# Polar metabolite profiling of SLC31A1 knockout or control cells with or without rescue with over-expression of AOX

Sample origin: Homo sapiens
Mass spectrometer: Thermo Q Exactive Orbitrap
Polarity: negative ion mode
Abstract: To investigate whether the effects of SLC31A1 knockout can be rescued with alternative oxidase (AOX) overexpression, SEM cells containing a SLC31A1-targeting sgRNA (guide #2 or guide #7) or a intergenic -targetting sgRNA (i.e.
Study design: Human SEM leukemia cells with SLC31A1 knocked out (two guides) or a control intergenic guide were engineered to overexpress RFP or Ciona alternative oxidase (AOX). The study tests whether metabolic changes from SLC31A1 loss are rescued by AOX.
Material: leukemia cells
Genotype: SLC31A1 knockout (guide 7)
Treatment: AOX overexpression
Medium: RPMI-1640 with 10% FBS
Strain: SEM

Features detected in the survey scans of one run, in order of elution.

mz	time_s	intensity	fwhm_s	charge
254.052	124	1.1e5	24	-
272.063	124	2.2e5	20	-
744.558	124	2.1e5	57	1
123.015	124	2.1e5	33	-
197.996	124	1.3e5	20	-
185.987	124	9.5e4	15	-
131.035	124	9.2e4	39	-
242.176	125	8.3e5	27	-
295.898	125	1.1e5	18	-
258.921	125	7.8e4	18	-
457.054	126	3.1e5	17	1
268.073	126	1.9e5	14	1
448.307	126	1.1e5	19	-
413.064	126	7.9e4	12	-
129.092	127	8.3e5	23	-
482.255	127	8.8e4	31	-
570.042	129	4.0e5	9	1
228.161	129	1.4e5	11	-
153.023	129	9.4e4	17	-
198.955	129	8.1e4	22	-
143.108	130	1.1e6	23	1
279.045	130	3.5e5	24	1
209.009	130	2.4e5	18	-
243.180	130	1.3e5	24	-
323.035	130	1.3e5	19	-
71.890	130	1.1e5	8	-
135.971	130	8.4e4	28	-
177.092	130	7.8e4	18	-
129.056	132	6.8e5	5	-
178.984	132	3.1e5	15	-
149.000	132	2.7e5	14	-
123.011	132	1.7e5	8	-
149.042	132	1.1e5	6	-
130.017	132	9.9e4	6	-
148.945	132	9.1e4	8	-
154.088	132	8.6e4	46	-
199.983	132	8.2e4	22	-
320.089	133	4.0e5	18	1
213.964	133	3.8e5	9	-
148.988	133	3.4e5	11	-
182.046	133	3.1e5	21	-
468.954	133	2.2e5	6	-
277.029	133	1.8e5	16	1
503.982	133	1.7e5	8	-
547.078	133	1.6e5	24	1
182.038	133	1.1e5	15	-
163.077	133	9.8e4	37	-
668.971	133	9.4e4	39	-
121.004	133	8.9e4	6	-
284.050	133	8.7e4	21	-
151.010	133	8.7e4	22	-
145.051	133	8.2e4	31	-
236.003	134	2.0e5	9	-
161.036	135	1.4e6	20	1
199.976	135	9.8e5	17	-
125.988	135	9.5e5	20	-
126.996	135	5.7e5	18	-
127.985	135	3.2e5	9	-
201.973	135	3.1e5	17	-
197.013	135	2.7e5	9	-
141.983	135	2.6e5	18	-
128.993	135	2.5e5	18	-
199.010	135	8.6e4	6	-
275.068	135	7.8e4	21	-
129.056	136	1.5e6	18	-
115.076	136	1.1e6	21	-
477.036	136	1.6e5	6	-
185.082	136	9.9e4	27	-
222.015	136	9.7e4	6	-
347.018	136	9.6e4	7	-
173.018	136	9.3e4	12	-
677.056	136	7.3e4	8	-
526.165	136	7.3e4	18	-
253.047	137	2.6e5	8	-
385.035	137	2.0e5	8	-
259.034	137	1.3e5	22	-
312.997	137	8.8e4	11	-
149.036	138	1.4e6	33	1
661.058	138	7.0e5	15	1
136.054	138	5.8e5	8	-
475.111	138	5.1e5	5	1
107.061	138	4.0e5	9	-
178.984	138	3.9e5	15	-
133.041	138	3.4e5	37	-
178.999	138	3.3e5	15	-
149.072	138	3.0e5	38	-
150.044	138	2.5e5	34	-
497.093	138	1.9e5	6	1
178.928	138	1.7e5	18	-
117.046	138	1.4e5	16	-
267.099	138	1.1e5	7	-
748.535	138	1.1e5	9	-
173.119	138	1.1e5	51	-
219.041	138	1.0e5	18	-
229.024	138	1.0e5	18	-
143.980	138	9.6e4	12	-
584.111	138	9.4e4	8	1
244.986	138	8.5e4	4	-
339.084	138	8.0e4	8	-
146.025	139	1.0e5	88	-
85.004	139	8.9e4	12	-
383.978	139	7.4e4	6	-
381.982	141	5.9e5	16	-
179.001	141	3.6e5	14	-
148.988	141	3.4e5	9	-
182.987	141	2.1e5	19	-
179.056	141	1.9e5	12	-
130.017	141	1.3e5	37	-
257.981	141	1.2e5	10	-
202.109	141	1.1e5	13	-
130.059	141	1.1e5	14	-
199.098	141	1.1e5	9	-
71.890	141	1.0e5	7	-
168.984	141	8.9e4	7	-
114.020	141	8.6e4	6	-
396.034	142	7.5e4	22	-
226.181	142	8.6e4	4	-
135.051	144	2.6e5	4	-
378.982	144	1.1e5	7	-
150.998	144	1.1e5	15	-
304.057	144	9.6e4	4	-
290.991	144	9.1e4	12	-
183.103	144	8.2e4	9	-
248.080	144	7.8e4	3	-
648.986	145	4.8e5	24	-
378.957	145	7.5e4	15	-
147.057	145	6.6e5	37	-
123.010	145	1.9e5	4	-
131.072	145	1.1e5	21	-
135.062	147	3.0e5	9	-
93.035	147	2.1e5	54	-
169.087	147	1.0e5	12	-
105.046	147	8.3e4	7	-
116.080	147	8.0e4	13	-
380.056	148	4.6e5	22	1
148.946	148	1.7e5	11	-
483.024	148	1.5e5	28	-
167.046	148	1.3e5	18	-
166.015	148	1.3e5	61	-
149.044	148	1.2e5	6	-
413.943	148	1.1e5	14	-
148.985	148	9.8e4	8	-
604.047	148	9.4e4	14	-
88.988	148	8.8e4	25	-
306.968	148	8.4e4	18	-
168.013	148	8.3e4	16	-
126.012	150	6.2e5	16	-
192.067	150	2.5e5	22	-
122.025	150	2.3e5	67	-
121.999	150	1.2e5	19	-
153.031	150	1.0e5	12	-
120.994	150	9.7e4	26	-
452.969	150	8.0e4	5	-
261.937	151	7.0e5	14	-
178.984	151	4.7e5	19	-
179.989	151	3.6e5	60	-
128.009	151	2.2e5	16	-
310.003	151	2.0e5	11	-
115.040	151	2.0e5	43	-
149.042	151	1.8e5	11	-
767.549	151	1.1e5	21	-
147.067	151	9.7e4	8	-
119.025	151	7.9e4	9	-
362.046	151	7.7e4	36	-
210.023	151	7.7e4	8	-
193.062	153	7.3e5	21	-
83.014	153	6.2e5	52	-
179.000	153	3.9e5	9	-
407.002	153	2.5e5	24	-
135.063	153	2.0e5	11	-
151.001	153	1.8e5	15	-
247.073	153	1.7e5	21	-
178.980	153	1.6e5	8	-
588.052	153	1.3e5	15	-
151.040	153	1.2e5	39	-
222.972	153	1.1e5	48	-
260.050	153	1.1e5	12	-
194.006	153	8.9e4	13	-
366.058	153	8.3e4	21	-
95.025	153	8.0e4	22	-
163.052	154	8.2e5	25	-
91.022	154	7.0e5	64	-
143.072	154	1.3e5	31	-
290.061	154	1.2e5	16	-
171.067	154	1.2e5	18	-
345.067	154	7.9e4	19	-
179.000	156	3.9e5	7	-
149.000	156	3.5e5	6	-
162.993	156	1.9e5	51	-
174.997	156	1.4e5	19	-
180.999	156	1.2e5	9	-
87.045	156	1.2e5	24	-
140.036	156	1.1e5	12	-
168.013	156	7.5e4	9	-
122.995	157	6.7e5	60	-
113.024	157	4.9e5	51	-
137.036	157	3.9e5	61	-
179.992	157	3.8e5	66	-
468.954	157	3.2e5	24	-
148.024	157	2.5e5	63	-
